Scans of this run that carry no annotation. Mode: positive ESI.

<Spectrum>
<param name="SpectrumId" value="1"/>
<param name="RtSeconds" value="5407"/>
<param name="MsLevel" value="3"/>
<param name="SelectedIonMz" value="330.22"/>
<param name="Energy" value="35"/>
<masses>312.364 300.160 261.275 259.335 241.389 229.221 224.893 208.375 183.504 175.187 168.101 134.889 112.423</masses>
<heights>25 69 10 100 32 33 9 98 10 39 19 90 10</heights>
</Spectrum>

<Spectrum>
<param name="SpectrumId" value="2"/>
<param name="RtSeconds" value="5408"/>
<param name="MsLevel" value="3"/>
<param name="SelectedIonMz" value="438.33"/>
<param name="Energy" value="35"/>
<masses>420.327 395.100 364.623 284.386 266.277</masses>
<heights>100 1 1 42 5</heights>
</Spectrum>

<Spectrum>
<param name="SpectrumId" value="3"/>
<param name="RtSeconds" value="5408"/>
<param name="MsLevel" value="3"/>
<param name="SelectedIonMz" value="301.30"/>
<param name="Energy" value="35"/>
<masses>232.020 230.188 229.286 212.086 211.087 202.349 188.252 186.255 169.306 168.125 156.168 155.111 154.022 146.094 134.058</masses>
<heights>3 100 26 78 16 15 21 4 31 27 9 18 20 4 17</heights>
</Spectrum>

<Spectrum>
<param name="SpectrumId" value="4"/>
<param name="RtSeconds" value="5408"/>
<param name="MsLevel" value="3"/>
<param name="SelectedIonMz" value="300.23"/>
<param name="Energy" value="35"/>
<masses>229.545 211.159 201.095 145.039</masses>
<heights>60 8 14 100</heights>
</Spectrum>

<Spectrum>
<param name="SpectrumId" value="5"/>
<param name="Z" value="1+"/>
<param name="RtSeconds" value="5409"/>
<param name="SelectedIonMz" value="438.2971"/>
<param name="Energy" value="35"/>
<masses>421.299 420.355 396.237 395.167 365.359 284.321 266.327</masses>
<heights>100 74 2 1 1 24 3</heights>
</Spectrum>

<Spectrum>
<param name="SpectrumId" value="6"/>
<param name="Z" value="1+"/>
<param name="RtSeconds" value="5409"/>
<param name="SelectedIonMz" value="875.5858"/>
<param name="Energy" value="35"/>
<masses>857.751 813.973 660.701 618.418 438.313 420.303</masses>
<heights>3 1 1 1 100 12</heights>
</Spectrum>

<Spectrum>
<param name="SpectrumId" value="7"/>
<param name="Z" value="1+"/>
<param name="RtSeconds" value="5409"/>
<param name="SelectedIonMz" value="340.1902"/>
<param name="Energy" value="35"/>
<masses>255.155 237.145 227.102 225.181 218.187 213.148 199.157 197.076 192.147 187.169 179.134 178.049 175.116 164.047 161.049 138.115 130.866 111.897</masses>
<heights>98 8 100 8 19 13 4 11 4 5 46 4 4 3 17 8 5 32</heights>
</Spectrum>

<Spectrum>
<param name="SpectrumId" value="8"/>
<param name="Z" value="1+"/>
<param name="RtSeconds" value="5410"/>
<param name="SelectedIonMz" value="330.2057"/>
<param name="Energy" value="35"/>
<masses>301.338 300.070 260.167 242.188 241.098 230.158 229.190 212.047 211.248 209.134 208.232 178.000 177.031 174.980 159.062 140.003 135.985 134.962</masses>
<heights>100 30 19 30 22 10 5 5 4 41 29 9 11 5 6 5 22 51</heights>
</Spectrum>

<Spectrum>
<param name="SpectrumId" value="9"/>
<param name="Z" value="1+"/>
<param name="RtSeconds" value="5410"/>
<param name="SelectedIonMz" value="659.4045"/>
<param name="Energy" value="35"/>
<masses>330.305</masses>
<heights>100</heights>
</Spectrum>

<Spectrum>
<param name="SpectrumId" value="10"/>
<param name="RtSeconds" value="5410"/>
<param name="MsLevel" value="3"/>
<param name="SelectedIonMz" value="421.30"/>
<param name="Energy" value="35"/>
<masses>267.337 266.357</masses>
<heights>100 26</heights>
</Spectrum>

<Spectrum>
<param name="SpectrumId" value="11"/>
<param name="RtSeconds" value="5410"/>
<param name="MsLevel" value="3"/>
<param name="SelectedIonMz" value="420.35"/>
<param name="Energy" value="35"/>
<masses>267.375 266.282</masses>
<heights>3 100</heights>
</Spectrum>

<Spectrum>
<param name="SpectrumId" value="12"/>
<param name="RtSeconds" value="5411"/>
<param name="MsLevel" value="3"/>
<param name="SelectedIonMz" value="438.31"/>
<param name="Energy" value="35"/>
<masses>420.318 395.214 284.340 266.378</masses>
<heights>100 1 28 5</heights>
</Spectrum>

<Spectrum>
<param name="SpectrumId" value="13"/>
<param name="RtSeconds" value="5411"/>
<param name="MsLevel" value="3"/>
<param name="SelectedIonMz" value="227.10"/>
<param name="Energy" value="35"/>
<masses>199.104 197.055 185.036 182.222 171.361 169.125 158.860 153.104 135.010</masses>
<heights>11 100 12 1 6 23 3 2 7</heights>
</Spectrum>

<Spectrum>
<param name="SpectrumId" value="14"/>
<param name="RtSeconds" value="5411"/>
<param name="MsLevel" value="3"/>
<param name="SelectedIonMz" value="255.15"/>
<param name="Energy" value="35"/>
<masses>240.067 237.105 227.152 226.306 224.955 222.182 213.096 210.983 207.003 199.132 197.016 187.123 181.182 178.810 169.027 149.342 133.274 105.164</masses>
<heights>1 88 100 5 37 5 21 5 24 17 31 5 4 7 8 2 2 3</heights>
</Spectrum>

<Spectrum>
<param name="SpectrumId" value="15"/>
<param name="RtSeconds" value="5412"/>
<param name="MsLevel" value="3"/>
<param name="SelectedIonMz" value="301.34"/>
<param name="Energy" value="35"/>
<masses>273.202 230.141 229.488 212.076 168.418 141.416</masses>
<heights>60 100 84 92 38 15</heights>
</Spectrum>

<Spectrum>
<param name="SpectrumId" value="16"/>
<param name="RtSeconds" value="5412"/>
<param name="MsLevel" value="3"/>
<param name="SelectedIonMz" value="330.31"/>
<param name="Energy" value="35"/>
<masses>312.336 300.298 282.308 261.329 259.291 241.216 229.131 226.943 210.952 208.101 196.995 183.053 175.155 163.188 159.214 154.180 139.980 135.066</masses>
<heights>3 100 8 5 27 22 19 9 18 64 3 13 5 6 15 7 3 33</heights>
</Spectrum>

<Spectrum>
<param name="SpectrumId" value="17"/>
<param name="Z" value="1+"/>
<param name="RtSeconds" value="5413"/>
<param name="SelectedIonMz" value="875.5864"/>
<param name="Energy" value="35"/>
<masses>856.370 660.649 438.291 420.367 284.353 266.303</masses>
<heights>1 2 100 16 6 5</heights>
</Spectrum>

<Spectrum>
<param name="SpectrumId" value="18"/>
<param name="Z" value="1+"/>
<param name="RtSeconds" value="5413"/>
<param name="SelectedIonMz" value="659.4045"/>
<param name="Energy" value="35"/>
<masses>330.253</masses>
<heights>100</heights>
</Spectrum>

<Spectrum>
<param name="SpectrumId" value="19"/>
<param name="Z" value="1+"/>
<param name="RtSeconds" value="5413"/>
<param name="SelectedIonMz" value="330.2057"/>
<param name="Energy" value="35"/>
<masses>301.272 300.195 260.153 259.059 242.184 241.198 230.120 229.222 228.249 212.086 211.146 209.217 208.163 178.193 177.110 154.113 135.955 134.959</masses>
<heights>83 100 26 23 24 30 9 10 9 5 7 41 70 7 9 7 14 57</heights>
</Spectrum>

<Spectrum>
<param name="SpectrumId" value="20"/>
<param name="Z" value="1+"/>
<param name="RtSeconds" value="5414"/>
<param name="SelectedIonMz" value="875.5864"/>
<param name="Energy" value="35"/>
<masses>862.940 858.695 832.181 823.915 749.126 722.714 657.550 641.551 639.284 620.153 557.849 502.319 475.295 442.246 439.372 438.314 420.291 417.095</masses>
<heights>1 5 1 2 2 4 3 3 4 1 1 4 5 5 41 100 9 2</heights>
</Spectrum>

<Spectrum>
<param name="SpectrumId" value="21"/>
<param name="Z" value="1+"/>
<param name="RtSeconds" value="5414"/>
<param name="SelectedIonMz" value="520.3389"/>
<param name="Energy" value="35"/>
<masses>502.517 184.091</masses>
<heights>100 17</heights>
</Spectrum>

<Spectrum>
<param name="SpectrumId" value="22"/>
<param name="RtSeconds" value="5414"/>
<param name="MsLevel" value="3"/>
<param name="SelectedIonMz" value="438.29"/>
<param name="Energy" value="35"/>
<masses>420.406 394.965 284.296 266.280</masses>
<heights>100 3 33 3</heights>
</Spectrum>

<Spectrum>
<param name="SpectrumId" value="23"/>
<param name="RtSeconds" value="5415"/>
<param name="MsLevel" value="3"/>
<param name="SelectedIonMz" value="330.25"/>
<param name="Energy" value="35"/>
<masses>312.451 300.210 298.194 259.031 243.259 241.150 229.179 226.929 211.255 208.234 199.057 193.131 187.245 175.031 158.868 149.148 145.157 134.986</masses>
<heights>2 100 3 10 8 28 12 4 5 53 4 2 3 3 3 2 2 33</heights>
</Spectrum>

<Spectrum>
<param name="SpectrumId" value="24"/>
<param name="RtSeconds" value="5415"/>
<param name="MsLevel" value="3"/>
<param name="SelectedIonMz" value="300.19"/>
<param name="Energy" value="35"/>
<masses>289.671 229.163 211.269 201.163 187.256 154.028 147.131 140.075</masses>
<heights>24 100 21 20 34 5 3 18</heights>
</Spectrum>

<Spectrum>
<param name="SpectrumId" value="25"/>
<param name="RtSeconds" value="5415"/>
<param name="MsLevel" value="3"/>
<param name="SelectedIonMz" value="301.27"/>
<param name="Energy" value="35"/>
<masses>283.339 230.051 229.180 212.158 211.168 201.267 186.442 154.220 132.886</masses>
<heights>11 100 24 65 30 5 21 7 22</heights>
</Spectrum>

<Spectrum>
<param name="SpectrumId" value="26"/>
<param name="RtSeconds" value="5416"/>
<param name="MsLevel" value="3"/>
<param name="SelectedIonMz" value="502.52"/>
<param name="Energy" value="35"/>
<masses>443.294 307.397 217.097 189.492 162.970</masses>
<heights>100 3 1 1 2</heights>
</Spectrum>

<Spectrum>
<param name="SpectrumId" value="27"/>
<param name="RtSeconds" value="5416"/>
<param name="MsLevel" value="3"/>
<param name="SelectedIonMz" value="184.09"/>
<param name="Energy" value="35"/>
<masses>165.990 124.824 85.950 60.062</masses>
<heights>4 46 100 16</heights>
</Spectrum>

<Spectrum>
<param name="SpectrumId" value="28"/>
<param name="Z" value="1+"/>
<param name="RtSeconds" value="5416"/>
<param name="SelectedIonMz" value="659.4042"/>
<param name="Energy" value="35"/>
<masses>330.358</masses>
<heights>100</heights>
</Spectrum>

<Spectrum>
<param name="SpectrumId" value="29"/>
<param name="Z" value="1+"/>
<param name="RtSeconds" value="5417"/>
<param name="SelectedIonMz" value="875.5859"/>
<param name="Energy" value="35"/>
<masses>859.643 858.309 835.792 817.394 793.776 766.810 750.688 736.438 729.077 691.952 676.412 600.424 599.522 439.445 438.315 420.305 352.373 285.322</masses>
<heights>9 10 3 9 7 11 10 4 7 9 13 4 12 54 100 12 4 21</heights>
</Spectrum>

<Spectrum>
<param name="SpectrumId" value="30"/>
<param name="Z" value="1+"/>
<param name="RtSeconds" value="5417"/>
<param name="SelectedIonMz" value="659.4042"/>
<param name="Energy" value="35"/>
<masses>642.496 641.585 616.652 586.379 537.180 352.377 331.303 330.267 300.255</masses>
<heights>5 2 1 1 1 2 95 100 3</heights>
</Spectrum>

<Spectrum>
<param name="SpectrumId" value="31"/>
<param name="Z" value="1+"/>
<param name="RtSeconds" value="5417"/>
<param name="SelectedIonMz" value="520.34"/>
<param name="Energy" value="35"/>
<masses>502.485 264.144 184.037</masses>
<heights>100 2 15</heights>
</Spectrum>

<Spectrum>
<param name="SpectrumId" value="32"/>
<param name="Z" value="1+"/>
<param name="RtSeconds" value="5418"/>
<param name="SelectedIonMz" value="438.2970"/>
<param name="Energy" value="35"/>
<masses>422.315 421.296 397.281 396.113 366.443 268.312 267.314</masses>
<heights>68 100 2 2 1 2 3</heights>
</Spectrum>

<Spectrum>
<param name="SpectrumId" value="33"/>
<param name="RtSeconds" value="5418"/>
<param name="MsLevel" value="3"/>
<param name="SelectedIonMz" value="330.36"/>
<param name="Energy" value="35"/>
<masses>300.198 261.206 259.261 241.162 229.187 227.173 208.216 183.443 175.096 168.229 163.254 160.872 158.956 154.090 152.988 149.111 134.950 98.020</masses>
<heights>100 4 20 46 13 2 52 2 6 6 4 4 3 6 5 4 27 5</heights>
</Spectrum>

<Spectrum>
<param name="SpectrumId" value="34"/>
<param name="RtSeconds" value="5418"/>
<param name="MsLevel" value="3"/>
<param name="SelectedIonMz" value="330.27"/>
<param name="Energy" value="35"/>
<masses>300.466 258.988 208.087 172.802 154.030 134.893 130.880</masses>
<heights>100 17 37 16 48 39 17</heights>
</Spectrum>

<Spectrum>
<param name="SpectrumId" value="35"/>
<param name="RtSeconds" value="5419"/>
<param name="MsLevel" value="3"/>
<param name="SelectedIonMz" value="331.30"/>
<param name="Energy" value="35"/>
<masses>301.302 299.342 260.204 242.153 230.387 227.223 215.193 209.289 208.515 142.406 140.041 135.881</masses>
<heights>100 35 68 35 13 18 30 53 25 15 22 29</heights>
</Spectrum>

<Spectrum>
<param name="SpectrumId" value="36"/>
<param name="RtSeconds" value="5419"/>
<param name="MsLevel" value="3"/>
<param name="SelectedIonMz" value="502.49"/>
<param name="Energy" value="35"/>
<masses>461.308 443.369 319.398 289.240 263.201 180.837 166.094 162.992</masses>
<heights>2 100 1 2 2 4 2 3</heights>
</Spectrum>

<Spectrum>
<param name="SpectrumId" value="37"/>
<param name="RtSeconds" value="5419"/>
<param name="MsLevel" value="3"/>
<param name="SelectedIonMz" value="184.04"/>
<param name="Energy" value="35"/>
<masses>166.174 125.014 86.001 60.066 56.020</masses>
<heights>6 37 100 4 2</heights>
</Spectrum>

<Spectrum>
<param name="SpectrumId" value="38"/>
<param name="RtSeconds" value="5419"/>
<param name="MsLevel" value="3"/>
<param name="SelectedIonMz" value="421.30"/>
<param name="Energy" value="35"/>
<masses>267.303 266.444</masses>
<heights>100 23</heights>
</Spectrum>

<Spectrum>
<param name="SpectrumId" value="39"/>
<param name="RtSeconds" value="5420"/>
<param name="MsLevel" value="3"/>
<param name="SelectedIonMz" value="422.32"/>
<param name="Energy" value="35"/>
<masses>268.380 267.266 266.289</masses>
<heights>100 47 55</heights>
</Spectrum>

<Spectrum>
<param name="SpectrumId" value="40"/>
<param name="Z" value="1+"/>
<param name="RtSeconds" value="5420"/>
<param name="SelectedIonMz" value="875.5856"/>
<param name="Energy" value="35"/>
<masses>859.786 858.547 848.581 831.943 799.801 761.894 761.285 678.559 670.500 660.912 475.512 439.374 438.436 421.470 420.311 411.933 312.333 267.096</masses>
<heights>1 9 2 5 4 2 3 4 3 9 4 14 100 2 35 2 2 2</heights>
</Spectrum>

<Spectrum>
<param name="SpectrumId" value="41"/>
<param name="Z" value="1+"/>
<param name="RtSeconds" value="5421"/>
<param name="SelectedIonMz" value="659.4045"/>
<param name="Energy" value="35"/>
<masses>627.847 625.054 589.596 586.284 575.514 513.293 506.819 422.434 331.357 330.254</masses>
<heights>1 2 2 2 4 1 2 1 77 100</heights>
</Spectrum>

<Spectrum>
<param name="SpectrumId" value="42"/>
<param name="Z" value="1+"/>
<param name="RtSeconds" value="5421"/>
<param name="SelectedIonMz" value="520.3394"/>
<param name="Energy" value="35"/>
<masses>502.522 264.461 184.061</masses>
<heights>100 1 19</heights>
</Spectrum>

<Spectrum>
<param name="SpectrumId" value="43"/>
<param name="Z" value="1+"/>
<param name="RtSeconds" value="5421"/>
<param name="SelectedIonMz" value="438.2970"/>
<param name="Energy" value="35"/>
<masses>422.321 421.271 397.225 396.098 365.391 285.343 284.325</masses>
<heights>82 100 3 1 1 24 9</heights>
</Spectrum>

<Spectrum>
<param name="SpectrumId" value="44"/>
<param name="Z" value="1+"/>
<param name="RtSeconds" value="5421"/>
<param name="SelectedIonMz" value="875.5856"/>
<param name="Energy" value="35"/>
<masses>860.693 859.225 806.566 800.618 629.448 628.764 625.682 622.290 608.444 568.521 485.098 440.203 439.362 438.348 421.310 420.419 396.194 306.221</masses>
<heights>6 47 21 6 4 5 6 5 3 3 3 9 39 100 17 13 5 5</heights>
</Spectrum>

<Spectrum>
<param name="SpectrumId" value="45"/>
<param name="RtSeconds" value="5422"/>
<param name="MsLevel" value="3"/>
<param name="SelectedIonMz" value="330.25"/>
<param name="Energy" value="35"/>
<masses>300.350 258.982 211.390 208.250 135.035</masses>
<heights>100 9 48 84 90</heights>
</Spectrum>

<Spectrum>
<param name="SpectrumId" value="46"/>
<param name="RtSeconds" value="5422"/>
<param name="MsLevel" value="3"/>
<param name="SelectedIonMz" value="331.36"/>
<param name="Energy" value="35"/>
<masses>312.882 301.216 259.244 212.248 211.216 209.083 198.542 148.042 145.968 135.897</masses>
<heights>19 60 5 7 41 100 7 5 12 17</heights>
</Spectrum>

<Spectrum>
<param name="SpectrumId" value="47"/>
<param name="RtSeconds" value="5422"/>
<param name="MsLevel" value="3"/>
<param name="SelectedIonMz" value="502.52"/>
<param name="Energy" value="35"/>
<masses>443.339 319.306 307.183 291.455 289.293 264.300 263.383 181.058 166.149 162.928</masses>
<heights>100 1 1 1 1 1 2 1 2 3</heights>
</Spectrum>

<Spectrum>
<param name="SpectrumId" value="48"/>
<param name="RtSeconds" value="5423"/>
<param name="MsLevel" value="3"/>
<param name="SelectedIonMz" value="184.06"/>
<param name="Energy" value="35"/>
<masses>124.679 85.981</masses>
<heights>15 100</heights>
</Spectrum>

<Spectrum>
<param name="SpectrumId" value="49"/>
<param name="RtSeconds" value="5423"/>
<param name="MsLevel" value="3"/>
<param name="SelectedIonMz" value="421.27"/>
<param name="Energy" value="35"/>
<masses>267.378 266.338</masses>
<heights>100 18</heights>
</Spectrum>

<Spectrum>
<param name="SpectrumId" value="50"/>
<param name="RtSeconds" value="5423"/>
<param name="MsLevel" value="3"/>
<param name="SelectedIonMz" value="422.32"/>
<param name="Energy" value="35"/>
<masses>268.280 267.330 266.332</masses>
<heights>100 39 59</heights>
</Spectrum>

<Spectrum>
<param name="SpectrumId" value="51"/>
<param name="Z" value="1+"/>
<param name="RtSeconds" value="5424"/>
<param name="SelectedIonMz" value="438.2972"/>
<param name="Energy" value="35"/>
<masses>420.281 395.203 364.427 284.405 266.380</masses>
<heights>100 3 2 28 5</heights>
</Spectrum>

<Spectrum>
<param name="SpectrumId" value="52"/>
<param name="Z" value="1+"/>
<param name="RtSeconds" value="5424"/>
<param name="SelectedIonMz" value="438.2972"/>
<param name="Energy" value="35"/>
<masses>422.379 421.258 397.185 396.155 284.349</masses>
<heights>80 100 2 2 8</heights>
</Spectrum>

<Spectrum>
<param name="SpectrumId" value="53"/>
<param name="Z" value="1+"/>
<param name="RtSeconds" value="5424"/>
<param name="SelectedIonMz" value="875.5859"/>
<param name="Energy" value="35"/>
<masses>859.418 855.451 841.388 817.776 813.857 780.405 725.311 661.724 660.788 611.484 594.208 503.515 440.509 439.306 438.330 421.470 420.296 266.168</masses>
<heights>26 15 14 18 17 20 7 18 7 17 14 16 56 100 87 25 33 7</heights>
</Spectrum>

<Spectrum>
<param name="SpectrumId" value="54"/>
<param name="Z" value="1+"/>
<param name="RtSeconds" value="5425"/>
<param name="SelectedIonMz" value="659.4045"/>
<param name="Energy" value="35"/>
<masses>642.392 628.557 602.511 548.436 506.221 488.525 420.402 331.854 331.220 330.220 321.169 286.100</masses>
<heights>1 2 1 1 1 1 1 1 66 100 3 3</heights>
</Spectrum>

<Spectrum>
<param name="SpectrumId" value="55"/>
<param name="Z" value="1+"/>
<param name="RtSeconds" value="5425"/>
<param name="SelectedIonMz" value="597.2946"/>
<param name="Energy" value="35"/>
<masses>582.410 512.271 494.376 484.279 468.373 458.282 444.473 427.312 418.185 399.332 390.159 338.309 312.363 303.199 293.318 286.205 218.229 201.182</masses>
<heights>2 100 3 9 2 4 3 6 4 3 5 2 14 44 2 9 8 2</heights>
</Spectrum>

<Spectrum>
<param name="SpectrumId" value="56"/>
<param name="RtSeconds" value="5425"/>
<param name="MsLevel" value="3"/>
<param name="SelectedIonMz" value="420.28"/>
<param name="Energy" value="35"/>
<masses>266.266</masses>
<heights>100</heights>
</Spectrum>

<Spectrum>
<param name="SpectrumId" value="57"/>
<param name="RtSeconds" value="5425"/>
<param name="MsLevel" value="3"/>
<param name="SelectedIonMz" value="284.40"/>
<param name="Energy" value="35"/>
<masses>266.351 240.463 184.038 124.746 123.137 111.100 97.982 96.935 94.893 85.084</masses>
<heights>100 24 2 5 3 2 5 2 2 2</heights>
</Spectrum>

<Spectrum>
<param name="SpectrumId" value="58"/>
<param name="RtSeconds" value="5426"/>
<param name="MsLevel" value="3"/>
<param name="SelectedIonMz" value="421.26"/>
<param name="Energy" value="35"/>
<masses>267.296 266.402</masses>
<heights>100 21</heights>
</Spectrum>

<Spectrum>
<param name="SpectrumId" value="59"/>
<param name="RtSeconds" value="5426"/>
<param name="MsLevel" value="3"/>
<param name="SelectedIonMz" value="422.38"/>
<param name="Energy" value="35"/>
<masses>268.329 267.468 266.294</masses>
<heights>100 47 57</heights>
</Spectrum>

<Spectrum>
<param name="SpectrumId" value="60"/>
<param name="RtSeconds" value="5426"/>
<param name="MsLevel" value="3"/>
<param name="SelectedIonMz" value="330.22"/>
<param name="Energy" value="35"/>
<masses>300.239 298.272 241.094 208.154 170.660 134.844</masses>
<heights>36 17 100 80 7 7</heights>
</Spectrum>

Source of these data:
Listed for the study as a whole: food metagenome, blank sample
Mass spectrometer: LTQ-FT (Thermo Fisher Scientific)
Sample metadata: food: Pork sausage Vienna; organism: food metagenome
Title: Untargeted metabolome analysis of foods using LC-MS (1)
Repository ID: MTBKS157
